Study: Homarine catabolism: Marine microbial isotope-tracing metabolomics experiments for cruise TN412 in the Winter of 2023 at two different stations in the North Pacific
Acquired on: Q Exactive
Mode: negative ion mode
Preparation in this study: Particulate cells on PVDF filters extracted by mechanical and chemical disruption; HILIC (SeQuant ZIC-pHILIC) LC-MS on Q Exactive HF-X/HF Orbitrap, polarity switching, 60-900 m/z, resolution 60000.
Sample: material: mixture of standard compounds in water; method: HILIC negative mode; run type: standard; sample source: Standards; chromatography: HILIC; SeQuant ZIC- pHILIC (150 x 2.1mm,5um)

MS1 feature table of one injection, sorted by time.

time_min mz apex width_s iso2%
13.64 61.017 1.6e5 8 -
13.66 221.060 2.7e5 12 -
13.71 111.055 1.3e5 20 -
13.77 207.953 6.0e4 37 -
13.81 156.000 6.1e4 8 -
13.83 244.021 1.2e5 15 -
13.83 122.975 1.1e5 21 -
13.85 229.012 2.6e5 14 -
13.85 61.017 2.1e5 8 -
13.86 259.023 5.1e5 12 -
13.86 61.001 1.7e5 9 -
13.86 192.972 1.4e5 144 -
13.88 245.014 7.6e4 16 -
13.91 91.029 4.4e5 8 -
13.97 61.003 7.5e4 14 -
13.97 466.003 5.9e4 22 -
13.97 61.036 5.7e4 15 -
13.97 156.000 5.7e4 11 -
13.99 112.985 5.2e5 4 -
13.99 80.916 3.4e5 6 -
13.99 140.965 3.2e5 4 -
13.99 100.984 2.4e5 4 -
13.99 78.918 2.2e5 3 -
13.99 68.995 1.6e5 5 -
13.99 156.942 1.2e5 4 -
13.99 426.023 7.0e4 17 -
13.99 198.956 6.6e4 10 -
14.03 263.912 6.7e4 67 -
14.08 214.080 1.5e5 30 -
14.08 61.005 5.6e4 6 -
14.16 133.984 2.1e5 173 -
14.16 115.075 1.9e5 219 -
14.16 150.959 6.3e4 21 -
14.17 61.017 2.8e5 13 -
14.17 132.056 1.4e5 4 -
14.17 92.024 1.3e5 5 -
14.17 61.027 6.2e4 12 -
14.25 282.021 1.7e5 11 -
14.26 587.018 6.9e4 9 -
14.29 156.000 6.1e4 14 -
